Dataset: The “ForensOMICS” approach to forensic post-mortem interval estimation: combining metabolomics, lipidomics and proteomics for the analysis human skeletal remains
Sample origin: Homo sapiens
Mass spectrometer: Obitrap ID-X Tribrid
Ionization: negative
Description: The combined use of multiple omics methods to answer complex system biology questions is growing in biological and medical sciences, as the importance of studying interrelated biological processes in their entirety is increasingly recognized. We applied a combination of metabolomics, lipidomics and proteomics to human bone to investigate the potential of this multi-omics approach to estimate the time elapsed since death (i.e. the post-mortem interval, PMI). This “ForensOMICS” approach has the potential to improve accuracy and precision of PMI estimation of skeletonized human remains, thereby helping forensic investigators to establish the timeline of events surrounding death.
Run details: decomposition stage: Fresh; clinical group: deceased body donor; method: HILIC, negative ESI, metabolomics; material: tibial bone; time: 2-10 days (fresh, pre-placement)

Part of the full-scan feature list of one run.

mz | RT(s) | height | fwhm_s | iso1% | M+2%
1049.698 | 506 | 3.1e4 | 8 | - | -
759.575 | 507 | 1.1e5 | 6 | 45 | -
811.618 | 507 | 9.1e4 | 5 | - | -
1095.880 | 507 | 8.1e4 | 4 | 79 | 45
588.510 | 507 | 5.7e4 | 5 | - | -
1167.919 | 507 | 4.3e4 | 3 | - | -
694.596 | 507 | 4.1e4 | 5 | - | -
908.646 | 507 | 3.9e4 | 8 | - | -
446.261 | 507 | 3.6e4 | 13 | - | -
559.305 | 507 | 3.2e4 | 33 | - | -
894.568 | 507 | 2.9e4 | 5 | - | -
956.707 | 507 | 7.3e4 | 17 | - | -
967.567 | 507 | 5.3e4 | 4 | - | -
491.315 | 507 | 4.6e4 | 70 | - | -
1088.756 | 507 | 4.6e4 | 5 | - | -
825.600 | 508 | 1.0e5 | 6 | 61 | 40
757.558 | 508 | 7.9e4 | 7 | - | -
877.551 | 508 | 5.9e4 | 9 | - | -
847.580 | 508 | 5.3e4 | 5 | 58 | -
790.403 | 508 | 4.3e4 | 35 | - | -
752.409 | 508 | 3.8e4 | 6 | - | -
1193.934 | 508 | 3.7e4 | 5 | - | -
844.632 | 508 | 3.6e4 | 19 | - | -
757.460 | 508 | 3.2e4 | 4 | - | -
411.268 | 508 | 3.1e4 | 10 | - | -
851.621 | 509 | 1.1e5 | 7 | 63 | -
925.596 | 509 | 1.1e5 | 5 | 53 | -
568.528 | 509 | 1.0e5 | 5 | 36 | -
1121.894 | 509 | 9.6e4 | 4 | 74 | 51
1030.722 | 509 | 7.7e4 | 44 | - | -
919.588 | 509 | 6.8e4 | 8 | 86 | 47
837.633 | 509 | 6.3e4 | 5 | - | -
993.582 | 509 | 5.2e4 | 3 | 61 | -
869.630 | 509 | 4.2e4 | 5 | - | -
942.711 | 509 | 4.0e4 | 22 | - | -
987.565 | 509 | 4.0e4 | 3 | 71 | -
955.704 | 509 | 1.2e5 | 29 | - | -
913.692 | 509 | 1.0e5 | 17 | - | -
627.473 | 510 | 1.4e5 | 6 | 40 | 31
1034.724 | 510 | 1.1e5 | 8 | 57 | -
758.563 | 510 | 3.7e4 | 7 | - | -
1074.750 | 510 | 3.2e4 | 6 | - | -
912.680 | 511 | 3.5e4 | 11 | - | -
832.659 | 512 | 1.3e5 | 5 | - | -
637.502 | 512 | 1.3e5 | 5 | 52 | -
1003.704 | 512 | 1.2e5 | 21 | 61 | -
941.711 | 512 | 1.2e5 | 17 | - | -
733.551 | 512 | 8.7e4 | 12 | 58 | -
1022.721 | 512 | 8.3e4 | 10 | - | -
653.581 | 512 | 8.2e4 | 5 | - | -
1002.702 | 512 | 6.8e4 | 5 | - | -
833.451 | 512 | 3.8e4 | 62 | - | -
377.299 | 512 | 3.2e4 | 14 | - | -
896.688 | 512 | 3.1e4 | 21 | - | -
637.322 | 512 | 2.9e4 | 10 | - | -
937.627 | 512 | 2.9e4 | 14 | - | -
1047.729 | 512 | 1.0e5 | 41 | - | -
741.565 | 512 | 9.7e4 | 9 | 61 | -
933.736 | 512 | 7.4e4 | 18 | - | -
680.509 | 513 | 1.3e5 | 5 | - | -
777.494 | 513 | 5.5e4 | 4 | - | -
1127.714 | 513 | 4.9e4 | 18 | - | -
1102.701 | 513 | 4.0e4 | 26 | - | -
907.645 | 513 | 3.7e4 | 19 | - | -
868.605 | 513 | 3.6e4 | 4 | - | -
686.426 | 513 | 1.1e5 | 78 | - | -
508.874 | 513 | 1.1e5 | 30 | - | -
1011.708 | 513 | 9.8e4 | 27 | 74 | -
1176.080 | 513 | 9.7e4 | 2 | 72 | -
917.705 | 513 | 8.7e4 | 4 | - | -
674.462 | 513 | 8.7e4 | 5 | 51 | -
943.722 | 513 | 8.6e4 | 9 | 55 | -
911.676 | 513 | 6.4e4 | 11 | - | -
914.695 | 513 | 6.3e4 | 13 | - | -
676.516 | 513 | 6.2e4 | 5 | - | -
606.297 | 513 | 4.8e4 | 5 | - | -
646.458 | 513 | 4.7e4 | 4 | - | -
614.825 | 513 | 4.3e4 | 4 | - | -
654.564 | 513 | 4.0e4 | 4 | - | -
858.716 | 513 | 3.8e4 | 4 | - | -
1073.746 | 513 | 3.8e4 | 43 | - | -
740.497 | 513 | 3.7e4 | 4 | - | -
722.522 | 513 | 3.6e4 | 3 | - | -
776.607 | 513 | 3.5e4 | 5 | - | -
726.474 | 513 | 3.2e4 | 4 | - | -
564.533 | 514 | 1.1e5 | 4 | 35 | -
852.654 | 514 | 9.6e4 | 7 | 78 | -
936.679 | 514 | 8.2e4 | 24 | - | -
706.528 | 514 | 6.6e4 | 6 | - | -
704.545 | 514 | 6.2e4 | 11 | 59 | -
909.660 | 514 | 5.1e4 | 11 | - | -
934.740 | 514 | 4.0e4 | 12 | - | -
644.459 | 514 | 4.0e4 | 3 | - | -
520.391 | 514 | 3.5e4 | 73 | - | -
611.381 | 514 | 3.2e4 | 78 | - | -
861.643 | 514 | 3.0e4 | 7 | - | -
718.563 | 514 | 2.9e4 | 5 | - | -
873.630 | 515 | 5.2e4 | 4 | - | -
735.548 | 515 | 4.5e4 | 15 | - | -
976.692 | 515 | 4.0e4 | 3 | - | -
440.887 | 515 | 1.1e5 | 31 | - | -
954.695 | 515 | 3.3e4 | 4 | - | -
856.613 | 515 | 3.1e4 | 11 | - | -
935.676 | 516 | 1.3e5 | 28 | - | -
910.666 | 516 | 3.4e4 | 19 | - | -
897.699 | 516 | 1.2e5 | 8 | 62 | 24
881.627 | 516 | 3.4e4 | 14 | - | -
1079.696 | 516 | 3.3e4 | 15 | - | -
783.632 | 517 | 6.0e4 | 3 | 35 | -
926.658 | 517 | 5.1e4 | 8 | - | -
908.645 | 517 | 4.4e4 | 10 | - | -
823.540 | 517 | 4.0e4 | 26 | - | -
1031.734 | 518 | 1.1e5 | 44 | - | -
979.628 | 518 | 1.0e5 | 5 | 67 | -
826.638 | 518 | 1.0e5 | 5 | 57 | -
1021.717 | 518 | 9.9e4 | 56 | - | -
954.649 | 518 | 6.6e4 | 15 | - | -
1047.616 | 518 | 4.3e4 | 5 | 75 | -
661.399 | 518 | 3.9e4 | 60 | - | -
730.557 | 518 | 3.3e4 | 5 | - | -
938.629 | 518 | 3.2e4 | 13 | - | -
643.374 | 518 | 9.9e4 | 77 | - | -
849.667 | 518 | 9.1e4 | 5 | 67 | -
759.612 | 518 | 8.4e4 | 5 | 55 | -
957.705 | 518 | 7.8e4 | 11 | 58 | -
811.568 | 518 | 7.4e4 | 13 | 55 | -
833.625 | 518 | 5.0e4 | 4 | 58 | -
973.612 | 518 | 5.0e4 | 5 | 69 | -
776.548 | 518 | 4.8e4 | 5 | - | -
1041.599 | 518 | 4.1e4 | 5 | - | -
882.629 | 518 | 3.9e4 | 19 | 79 | -
489.285 | 518 | 3.0e4 | 35 | - | -
652.542 | 519 | 1.2e5 | 6 | - | -
751.606 | 519 | 7.9e4 | 6 | 54 | -
750.532 | 519 | 7.1e4 | 6 | 66 | -
855.609 | 519 | 5.7e4 | 6 | - | -
927.661 | 519 | 3.5e4 | 5 | - | -
601.376 | 519 | 3.1e4 | 26 | - | -
1036.729 | 519 | 3.6e4 | 19 | - | -
406.305 | 519 | 2.9e4 | 45 | - | -
653.545 | 520 | 1.4e5 | 6 | 46 | -
1033.711 | 520 | 1.1e5 | 27 | - | -
758.614 | 520 | 4.4e4 | 6 | - | -
1128.717 | 520 | 3.1e4 | 23 | - | -
1059.728 | 520 | 1.4e5 | 28 | 76 | 49
875.607 | 520 | 3.9e4 | 10 | - | -
1015.585 | 520 | 3.4e4 | 3 | - | -
1142.730 | 520 | 3.3e4 | 6 | - | -
922.704 | 521 | 1.4e5 | 24 | - | -
869.671 | 521 | 9.3e4 | 6 | 55 | -
953.613 | 521 | 7.2e4 | 5 | - | -
803.637 | 521 | 6.9e4 | 6 | 63 | -
947.598 | 521 | 5.5e4 | 5 | - | -
737.591 | 521 | 5.2e4 | 5 | 49 | -
527.287 | 521 | 5.0e4 | 41 | - | -
1021.602 | 521 | 4.3e4 | 4 | - | -
1105.712 | 521 | 3.8e4 | 11 | - | -
632.487 | 522 | 8.7e4 | 5 | 38 | -
953.680 | 522 | 6.7e4 | 9 | - | -
356.279 | 522 | 5.4e4 | 5 | - | -
951.666 | 522 | 4.8e4 | 15 | - | -
810.616 | 522 | 4.6e4 | 17 | - | -
705.576 | 522 | 4.4e4 | 9 | - | -
1038.728 | 522 | 4.0e4 | 12 | - | -
1046.716 | 522 | 3.5e4 | 5 | - | -
960.756 | 523 | 5.6e4 | 7 | - | -
781.568 | 523 | 4.1e4 | 33 | - | -
1063.710 | 523 | 3.3e4 | 9 | 94 | -
1020.726 | 523 | 3.2e4 | 6 | - | -
678.557 | 523 | 1.3e5 | 9 | - | -
763.607 | 523 | 1.1e5 | 6 | 69 | -
679.560 | 523 | 9.1e4 | 10 | 61 | -
977.685 | 523 | 7.5e4 | 26 | 86 | -
436.875 | 523 | 6.2e4 | 18 | - | -
751.407 | 523 | 5.7e4 | 25 | - | -
694.596 | 523 | 4.7e4 | 5 | - | -
840.469 | 523 | 4.0e4 | 38 | - | -
904.655 | 523 | 3.9e4 | 17 | - | -
1055.695 | 523 | 3.6e4 | 5 | - | -
1103.704 | 523 | 3.0e4 | 14 | - | -
973.666 | 523 | 2.9e4 | 4 | - | -
792.609 | 524 | 9.9e4 | 5 | 43 | -
720.408 | 524 | 5.6e4 | 14 | - | -
959.752 | 524 | 8.9e4 | 17 | - | -
1048.734 | 524 | 7.0e4 | 25 | - | -
650.366 | 524 | 4.2e4 | 20 | - | -
1089.721 | 524 | 3.2e4 | 10 | - | -
973.611 | 524 | 3.2e4 | 6 | - | -
762.454 | 525 | 5.0e4 | 18 | - | -
846.664 | 525 | 3.7e4 | 5 | - | -
375.255 | 525 | 3.1e4 | 33 | - | -
861.643 | 526 | 3.4e4 | 10 | - | -
952.746 | 526 | 1.3e5 | 22 | - | -
685.422 | 526 | 1.3e5 | 87 | - | -
1016.743 | 526 | 1.0e5 | 24 | - | -
650.865 | 526 | 7.6e4 | 28 | - | -
1049.744 | 526 | 6.3e4 | 18 | - | -
442.892 | 526 | 6.1e4 | 29 | - | -
1065.723 | 526 | 3.9e4 | 10 | - | -
798.425 | 526 | 3.7e4 | 30 | 72 | -
